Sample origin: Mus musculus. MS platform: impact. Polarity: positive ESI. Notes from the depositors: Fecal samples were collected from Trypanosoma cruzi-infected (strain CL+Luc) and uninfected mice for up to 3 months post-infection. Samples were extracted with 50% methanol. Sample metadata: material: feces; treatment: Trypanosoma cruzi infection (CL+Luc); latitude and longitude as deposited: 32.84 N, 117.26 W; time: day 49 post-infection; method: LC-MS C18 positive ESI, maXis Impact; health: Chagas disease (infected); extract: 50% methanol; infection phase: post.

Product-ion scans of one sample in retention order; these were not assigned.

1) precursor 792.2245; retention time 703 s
99.087(222),117.097(437),157.128(198),175.137(260),395.251(226),409.270(209),419.262(208),424.274(215),438.291(171),447.294(197),453.292(219),467.312(187),482.316(263),496.327(195),505.337(230),511.336(329),525.351(219),540.352(188),563.377(229),569.380(200),621.417(250),679.463(243),709.471(184),737.497(268),744.842(827),745.177(1000),745.514(656),745.847(289)

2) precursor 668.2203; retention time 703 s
117.096(422),158.968(472),226.955(945),349.186(307),380.248(332),389.244(398),409.269(445),438.289(494),447.295(583),467.310(551),467.814(349),496.335(536),505.328(373),525.351(476),554.371(473),563.358(387),581.342(301),583.396(450),605.403(303),621.412(594),639.389(382),648.433(479),648.689(667),648.932(457),665.958(784),666.204(1000),666.456(684),666.702(540)

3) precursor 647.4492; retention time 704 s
117.098(712),157.128(558),158.970(551),389.251(547),395.250(943),409.275(683),424.276(658),432.278(572),453.798(583),461.287(734),467.812(601),475.309(914),482.321(932),489.318(611),496.335(756),497.325(662),504.329(824),519.334(673),525.354(1000),525.850(756),533.344(586),547.869(673),548.364(590),554.373(738),562.374(579),569.373(809),577.372(673),635.421(558)

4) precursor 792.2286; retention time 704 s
99.087(332),115.081(325),117.096(505),175.137(271),186.129(275),233.179(312),409.272(354),419.263(302),424.277(303),438.288(357),467.311(436),482.318(464),496.334(352),511.338(605),511.841(266),525.356(297),540.359(255),540.859(287),563.379(270),569.379(315),621.418(364),679.461(331),737.502(353),744.849(845),745.180(1000),745.514(651),745.854(324),767.512(267)

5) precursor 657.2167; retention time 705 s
99.087(532),117.096(926),133.091(499),175.137(632),186.128(495),363.201(580),389.253(614),409.274(900),425.267(745),431.278(527),433.279(551),438.294(1000),447.295(682),454.288(580),460.302(582),467.306(636),489.326(848),496.332(612),518.349(521),518.851(623),525.352(867),541.847(556),554.375(693),583.396(830),605.409(486),621.417(675),628.412(601),653.412(623)

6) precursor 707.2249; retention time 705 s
117.096(110),175.137(70),417.262(79),431.273(54),432.269(45),447.286(83),461.291(52),475.313(66),482.313(57),483.310(45),490.312(57),519.843(60),526.347(62),533.344(68),548.357(53),562.370(46),563.366(43),570.870(43),584.389(43),599.392(52),613.413(58),671.447(48),703.720(119),703.968(109),704.217(47),704.479(57),705.468(80),707.227(1000)

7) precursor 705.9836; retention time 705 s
87.052(184),99.087(150),133.092(153),157.127(203),158.972(114),175.137(184),226.956(1000),362.927(122),388.248(131),410.261(148),447.285(116),449.274(132),467.316(119),505.335(130),511.340(121),533.348(139),547.366(114),562.371(129),599.392(115),692.460(202),702.480(280),702.732(214),702.980(238),703.472(223),703.730(427),703.977(261),704.231(141),704.476(332)

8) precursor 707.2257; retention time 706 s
117.096(68),226.957(83),381.237(44),410.764(44),439.281(85),461.299(47),467.316(54),468.303(45),490.322(55),497.323(48),512.323(55),519.340(47),526.843(48),533.351(46),548.357(59),555.371(63),562.374(48),570.380(49),577.378(45),613.416(45),642.430(59),670.454(59),670.959(47),703.726(60),703.972(72),704.972(50),705.477(75),707.225(1000)

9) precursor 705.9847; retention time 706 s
87.049(175),117.097(342),157.127(150),158.969(209),175.136(150),177.119(159),226.956(1000),362.932(220),403.252(202),439.280(174),447.282(229),467.314(190),468.298(153),490.314(211),490.815(147),512.336(154),563.362(149),685.471(153),692.974(182),702.483(196),702.735(522),702.982(457),703.231(279),703.477(475),703.726(289),703.968(264),704.221(187),704.472(170)

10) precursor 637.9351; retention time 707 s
90.983(64),158.969(158),226.956(496),233.178(33),298.981(51),313.204(36),381.241(56),395.259(41),402.260(51),409.270(67),446.293(33),447.302(35),453.302(34),475.295(42),482.318(98),496.337(47),518.841(43),525.347(52),533.361(35),540.363(57),540.863(36),547.357(38),555.872(50),569.882(44),605.414(41),634.440(62),635.186(41),637.934(1000)

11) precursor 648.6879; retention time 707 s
175.137(20),409.266(36),431.283(28),432.271(29),438.288(34),439.285(27),447.288(27),460.306(25),467.310(29),467.814(22),489.321(29),490.321(27),496.328(38),496.833(31),497.327(20),504.329(20),518.339(20),519.335(36),525.357(36),533.349(27),547.358(22),548.354(36),609.386(21),612.416(24),635.919(22),646.432(26),646.925(24),648.689(1000)

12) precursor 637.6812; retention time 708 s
87.049(28),90.981(49),117.097(22),158.969(63),226.956(267),255.161(33),373.240(23),406.932(21),409.273(23),410.260(25),419.262(37),438.287(38),446.290(40),447.293(21),460.305(35),467.317(34),489.320(39),518.341(39),525.348(41),526.343(32),554.888(24),555.361(26),569.372(21),598.405(23),609.063(21),621.424(28),634.432(31),637.685(1000)

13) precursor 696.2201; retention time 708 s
89.067(41),117.096(50),226.953(44),371.239(41),388.248(43),424.276(57),468.304(40),475.311(56),483.314(50),490.311(70),497.329(44),512.335(44),519.339(77),548.859(53),562.371(53),584.393(57),598.397(57),606.396(53),635.929(43),659.692(46),680.466(40),680.720(40),681.448(60),681.964(103),692.714(137),692.971(103),693.220(133),696.219(1000)

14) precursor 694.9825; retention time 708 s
99.086(295),117.096(409),133.092(247),157.127(234),175.136(483),226.957(501),417.256(255),424.274(287),439.281(335),447.297(222),467.310(246),505.326(273),526.351(459),533.350(286),540.360(237),555.365(305),620.418(265),681.456(233),691.475(739),691.724(985),691.975(1000),692.226(538),692.466(849),692.710(714),692.966(862),693.213(619),693.464(401),694.986(628)

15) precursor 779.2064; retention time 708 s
117.096(44),157.128(40),375.245(35),389.253(32),402.262(44),409.269(44),431.282(42),433.280(31),438.293(49),460.305(56),467.313(65),467.816(31),489.325(38),491.319(30),496.337(45),496.837(32),505.337(37),518.342(48),525.348(42),547.366(39),563.385(37),576.387(43),605.414(31),679.460(34),723.486(37),737.505(51),777.016(30),779.206(1000)

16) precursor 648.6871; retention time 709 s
117.096(21),389.254(26),409.268(31),432.273(31),438.287(27),447.295(20),460.304(24),461.292(33),467.310(37),489.317(33),490.313(21),496.327(36),496.834(23),519.334(21),525.353(30),526.351(22),547.366(23),554.376(32),577.364(20),577.876(24),583.391(21),606.399(21),612.414(24),612.917(23),635.422(20),646.435(25),646.930(37),648.688(1000)

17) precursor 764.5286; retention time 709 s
117.097(44),380.249(65),380.746(45),389.253(62),409.270(67),438.290(110),438.794(47),447.294(89),467.309(103),467.811(66),496.330(92),496.836(62),505.334(55),525.352(79),525.854(48),554.373(50),554.874(43),563.379(54),583.897(47),612.413(43),621.416(59),679.462(56),737.503(71),744.846(241),745.182(267),745.516(196),745.850(66),764.528(1000)

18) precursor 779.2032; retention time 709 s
87.051(30),117.096(65),157.128(30),175.140(32),186.129(40),389.254(33),402.262(42),409.268(42),431.284(60),433.280(37),438.287(51),447.293(38),460.304(47),460.807(30),467.308(58),467.815(33),489.327(62),496.335(46),518.346(48),518.846(35),525.352(44),547.363(58),547.865(32),554.373(34),621.419(40),679.461(29),723.487(30),779.203(1000)

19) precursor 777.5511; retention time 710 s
99.087(631),117.096(899),157.127(536),175.138(876),233.178(835),373.239(548),389.251(672),402.262(618),409.269(698),431.282(646),431.782(566),433.283(529),438.290(929),447.294(884),460.302(1000),467.313(649),489.329(716),491.318(574),496.333(746),496.832(532),505.334(584),518.346(600),525.354(754),547.363(659),607.404(529),679.461(688),723.487(619),737.503(615)

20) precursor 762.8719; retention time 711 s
117.095(567),157.127(363),175.137(510),380.250(420),389.252(403),409.271(711),409.768(302),438.288(773),438.793(484),447.293(621),467.311(774),467.816(360),496.332(645),505.333(421),525.353(590),525.854(329),554.372(447),554.878(351),563.377(605),621.420(424),679.456(593),737.500(544),744.841(809),745.180(1000),745.516(313),759.517(629),759.855(742),760.186(464)

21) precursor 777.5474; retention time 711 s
99.087(585),117.096(927),175.137(1000),186.128(562),373.240(442),380.249(466),402.259(599),409.267(847),409.770(529),431.281(933),431.784(625),433.277(450),438.290(640),447.295(645),460.304(864),467.308(808),489.323(900),489.824(557),496.333(746),505.341(441),518.343(870),525.352(526),547.365(586),554.374(513),563.377(486),621.420(533),723.486(441),737.502(612)

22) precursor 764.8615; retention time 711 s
117.097(83),186.128(59),215.149(50),233.178(53),380.247(79),389.250(80),409.267(127),409.771(50),438.289(140),438.793(61),447.294(111),467.308(150),467.814(60),496.332(110),496.832(69),505.336(77),525.351(98),525.854(59),554.375(96),563.373(59),583.394(68),621.417(56),679.458(92),737.498(98),744.844(129),745.178(165),745.514(127),764.861(1000)

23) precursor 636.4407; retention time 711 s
117.096(111),158.968(499),186.131(109),226.953(1000),362.932(117),380.250(143),381.241(126),389.253(150),433.274(112),438.289(128),439.275(148),447.283(123),449.277(132),460.303(202),468.302(113),475.313(181),489.321(131),497.321(152),518.347(156),526.344(163),540.353(129),554.382(114),583.894(114),613.411(108),621.413(111),623.400(109),633.925(128),634.432(156)

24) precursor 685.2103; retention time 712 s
87.050(48),99.087(35),117.097(51),410.258(38),431.277(38),439.284(51),446.294(36),453.297(43),468.303(48),475.307(59),497.319(57),504.327(40),511.341(41),526.348(50),533.352(51),548.353(35),555.364(42),562.372(42),642.426(41),664.437(41),671.444(43),681.454(59),681.709(152),681.959(112),682.214(112),682.454(37),683.457(52),685.212(1000)

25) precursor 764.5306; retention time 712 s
117.096(53),157.128(36),186.129(43),380.249(56),389.253(50),409.271(110),409.773(37),438.290(99),438.793(40),447.294(63),467.313(107),467.814(50),496.333(102),496.832(45),505.337(59),525.355(70),525.856(38),554.375(68),554.876(41),563.377(64),583.396(39),621.421(40),679.460(54),737.500(70),744.846(64),745.182(77),745.516(46),764.530(1000)

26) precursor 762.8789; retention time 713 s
99.086(338),117.096(521),175.138(521),186.129(435),233.179(340),380.250(426),389.252(520),409.271(725),409.773(403),438.290(1000),438.793(472),447.298(638),467.312(837),467.811(405),496.333(722),496.836(368),505.337(561),525.351(546),525.855(436),554.374(709),554.874(330),563.379(531),583.396(436),621.419(420),679.462(577),737.503(555),744.847(495),759.858(432)

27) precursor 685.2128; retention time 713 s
117.096(47),133.093(40),177.116(37),374.234(35),424.276(51),439.278(47),446.287(52),449.275(38),453.301(46),475.305(44),482.320(59),490.320(49),504.331(50),504.829(38),511.335(37),519.337(40),526.347(44),584.387(56),620.408(40),648.439(43),670.450(49),670.966(43),681.459(38),681.712(61),681.958(82),682.210(56),682.468(40),685.212(1000)

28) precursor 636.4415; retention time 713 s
90.982(167),117.096(157),158.969(521),226.954(1000),380.251(183),381.240(119),389.256(159),391.229(128),409.264(170),410.259(192),424.278(129),431.284(168),439.286(156),446.289(114),467.309(192),496.330(168),497.320(144),518.343(142),525.355(170),526.350(170),533.355(116),540.361(165),555.361(127),562.370(152),565.362(125),583.894(121),621.420(132),633.417(138)

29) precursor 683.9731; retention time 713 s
87.053(204),117.097(246),186.130(148),359.226(138),417.273(160),439.282(147),446.288(139),482.315(210),497.320(139),526.343(164),540.362(198),562.375(145),577.364(168),584.388(155),613.402(146),613.913(154),621.418(174),635.416(147),648.691(146),680.472(535),680.720(951),680.969(1000),681.216(743),681.464(837),681.709(508),681.954(349),682.213(141),682.471(154)

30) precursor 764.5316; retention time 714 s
117.097(56),175.138(34),186.130(35),351.230(29),380.250(62),389.256(50),409.272(93),409.774(39),438.293(81),438.795(36),447.296(63),467.314(85),467.815(48),496.335(72),496.837(54),505.339(50),525.353(61),525.858(41),554.377(59),554.876(36),563.380(40),583.397(41),612.416(29),621.423(57),679.465(59),737.504(64),745.184(34),764.531(1000)

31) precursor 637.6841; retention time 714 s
158.969(43),226.956(145),362.932(18),380.253(26),381.238(22),389.255(25),410.263(24),438.789(18),447.296(22),467.315(41),468.302(26),496.339(42),497.320(19),505.339(33),518.346(32),518.858(18),525.355(22),540.355(18),547.368(23),554.360(28),554.880(30),555.366(18),565.368(21),583.907(25),591.399(24),612.422(24),613.409(22),637.684(1000)

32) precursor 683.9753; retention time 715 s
175.136(213),177.117(139),226.955(171),359.229(148),381.241(164),405.252(155),410.262(171),417.271(132),439.287(157),446.292(155),468.303(183),482.320(165),504.325(157),519.337(147),533.358(172),548.354(162),584.391(146),598.408(138),621.414(187),680.472(725),680.719(1000),680.973(972),681.223(602),681.463(358),681.710(311),681.960(267),682.213(181),682.458(203)

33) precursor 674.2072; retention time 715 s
115.081(30),388.246(41),395.252(30),410.256(35),417.269(39),446.290(34),482.318(68),482.814(33),526.341(33),533.357(31),540.354(33),555.366(44),562.376(47),569.379(35),584.389(50),598.895(32),613.410(32),659.446(34),659.701(78),659.951(48),670.444(79),670.699(186),670.952(158),671.200(108),671.466(73),671.699(30),671.952(36),674.208(1000)

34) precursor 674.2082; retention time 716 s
133.089(33),381.252(40),410.264(35),417.268(39),431.292(42),439.275(41),453.289(37),463.289(50),475.811(42),482.320(49),504.331(44),505.334(39),533.352(54),554.369(59),569.374(35),591.383(33),591.891(33),613.409(38),627.419(36),659.447(57),659.704(46),659.940(37),670.450(49),670.700(128),670.955(163),671.209(151),671.457(65),674.205(1000)

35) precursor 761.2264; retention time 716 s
117.096(386),157.127(231),175.138(313),186.130(275),233.179(229),380.250(454),389.255(391),409.269(852),409.772(341),438.291(1000),438.793(367),447.297(673),467.311(843),467.816(467),496.330(640),496.836(359),505.336(433),525.354(588),525.857(414),554.376(595),554.876(333),563.378(369),583.394(385),583.898(273),612.418(303),621.419(484),679.460(500),737.499(504)

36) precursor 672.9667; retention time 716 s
388.241(198),395.257(185),402.267(134),417.269(174),424.775(146),439.278(177),439.784(132),446.295(136),453.293(362),467.312(150),475.804(127),482.317(169),504.333(220),525.348(171),526.343(218),554.375(184),562.369(188),569.378(145),584.395(141),591.893(151),659.440(163),669.436(658),669.938(627),670.445(1000),670.702(865),670.955(725),671.204(583),671.458(287)

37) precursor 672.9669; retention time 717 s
352.220(192),366.232(236),402.257(182),417.265(181),453.296(179),468.307(263),475.308(167),489.327(168),504.334(257),511.341(195),527.343(171),562.372(219),563.376(175),569.382(185),583.887(165),591.397(185),598.402(235),613.404(219),627.410(261),640.416(168),659.947(233),669.432(869),669.932(898),670.445(837),670.698(1000),670.954(537),671.200(373),671.455(166)

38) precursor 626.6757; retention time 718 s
90.982(29),117.097(32),158.969(60),216.929(68),226.954(106),351.901(26),380.249(33),388.239(25),438.285(43),438.796(28),460.304(40),467.317(53),489.333(29),511.338(28),518.344(48),525.360(27),533.346(33),626.675(1000)

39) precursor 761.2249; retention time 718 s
117.097(444),157.128(279),175.138(402),186.129(350),313.201(308),351.228(296),380.250(549),389.253(479),409.269(862),409.772(357),438.291(969),438.792(534),447.295(747),467.312(1000),467.813(560),496.332(842),496.831(459),505.335(531),525.353(864),525.856(402),554.374(719),554.874(294),563.380(476),583.396(372),612.416(271),621.419(460),679.458(684),737.502(714)

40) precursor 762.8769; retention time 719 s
117.096(584),157.127(246),175.137(459),186.129(277),233.178(245),351.230(313),380.249(607),389.253(530),409.270(710),438.291(1000),438.795(418),447.295(743),467.312(880),467.813(332),496.333(799),496.836(488),505.335(530),525.353(676),525.856(352),554.375(549),554.874(289),563.378(458),583.394(411),612.416(362),621.420(452),679.463(652),737.503(677),738.508(265)

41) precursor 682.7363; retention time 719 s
117.098(109),133.092(172),175.138(179),389.249(177),409.273(159),417.268(121),438.296(111),467.311(194),489.322(112),496.333(146),496.835(112),525.353(208),554.372(135),554.878(120),555.368(139),563.380(106),583.393(197),592.384(123),621.404(121),641.429(109),657.431(116),663.201(122),663.453(144),679.460(158),680.468(708),680.720(1000),680.970(813),681.222(520)

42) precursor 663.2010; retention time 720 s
117.096(55),133.092(42),158.968(93),226.957(265),331.214(43),380.253(49),395.253(43),424.268(65),453.292(41),463.288(43),482.831(44),504.330(55),511.342(57),533.350(58),562.871(48),569.373(74),583.399(53),584.737(46),613.397(44),620.405(42),648.692(106),649.427(48),659.695(169),659.943(386),660.194(208),660.410(49),660.447(71),663.197(1000)

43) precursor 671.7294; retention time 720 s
117.095(169),133.091(188),175.139(171),391.236(242),410.259(264),417.264(269),431.286(200),438.290(180),439.282(175),446.288(210),453.296(182),468.295(221),475.312(171),475.815(185),482.820(219),483.318(219),496.338(194),497.324(221),518.347(245),526.342(242),533.348(185),554.372(208),555.358(274),562.873(249),591.393(354),598.402(238),669.433(942),669.938(1000)

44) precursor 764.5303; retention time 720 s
117.097(42),175.138(33),186.129(29),351.228(28),380.250(56),389.253(48),409.270(63),409.773(29),438.292(101),438.795(42),447.297(60),467.313(92),467.814(50),496.333(86),496.835(43),505.339(52),525.355(72),525.855(37),554.376(53),554.877(32),563.380(40),583.397(42),612.419(29),621.420(41),679.464(54),737.503(57),738.508(27),764.530(1000)

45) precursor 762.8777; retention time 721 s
117.097(502),175.138(514),186.129(502),233.179(298),313.202(286),351.227(304),380.249(527),389.256(556),409.270(756),409.769(307),438.291(967),438.793(452),447.295(688),467.311(1000),467.815(446),496.332(882),496.834(577),505.337(597),525.354(582),554.373(527),563.379(579),583.396(426),583.899(282),612.415(309),621.420(575),679.463(655),737.503(694),738.505(335)

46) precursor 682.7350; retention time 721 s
117.098(138),197.122(121),226.957(112),233.177(145),380.249(120),389.245(151),409.272(175),431.281(163),438.291(180),447.284(116),467.313(166),496.332(181),525.352(251),525.861(130),554.379(182),554.875(123),563.373(118),570.366(122),583.396(166),592.386(142),621.419(169),663.201(152),663.703(136),679.459(223),680.470(639),680.718(890),680.970(1000),681.220(665)

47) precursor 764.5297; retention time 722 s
117.097(39),175.138(33),186.129(29),313.203(25),380.249(49),389.254(51),409.270(71),409.773(33),438.292(83),438.792(40),447.295(53),467.311(93),467.815(39),496.333(91),496.836(40),505.336(38),525.354(72),525.855(31),554.374(53),554.876(32),563.378(42),583.395(40),583.899(25),612.416(27),621.420(40),679.461(56),737.505(59),764.530(1000)

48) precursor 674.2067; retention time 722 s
87.050(33),117.098(54),175.138(39),380.248(37),424.277(25),431.283(31),438.293(27),446.288(44),447.294(26),454.288(25),467.311(50),475.313(35),496.330(38),511.337(37),511.839(26),512.330(30),518.346(25),525.355(43),526.346(26),533.854(25),548.358(31),554.378(36),562.372(29),583.391(53),599.392(28),606.398(28),612.415(31),674.206(1000)

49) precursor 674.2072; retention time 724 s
117.097(41),157.126(33),380.252(32),388.244(36),389.255(33),402.266(29),409.266(42),424.279(30),438.295(47),446.292(30),447.297(35),454.292(28),467.314(34),482.314(45),489.326(27),496.336(37),505.335(42),519.338(27),525.354(35),526.350(29),540.360(29),548.358(34),554.372(37),562.380(26),570.377(41),621.419(27),670.952(32),674.208(1000)

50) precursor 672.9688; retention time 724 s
117.097(413),133.092(395),157.129(467),175.138(364),396.248(349),402.258(354),410.261(464),431.280(352),438.294(410),438.797(349),439.280(392),467.313(493),468.302(378),489.322(496),504.332(408),511.342(397),519.340(351),525.860(387),569.374(399),570.869(448),576.389(388),583.392(366),635.423(392),669.436(636),669.934(1000),670.447(871),670.949(443),671.462(357)

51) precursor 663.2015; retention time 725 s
90.984(30),99.086(34),117.097(54),158.969(41),226.956(72),380.252(39),388.250(32),409.274(33),417.271(38),438.290(31),446.289(36),447.293(29),453.300(30),467.819(37),475.307(33),482.315(37),496.340(55),497.320(33),504.328(42),511.335(40),519.328(30),525.363(61),540.359(30),563.374(29),569.385(45),649.434(40),659.692(30),663.200(1000)
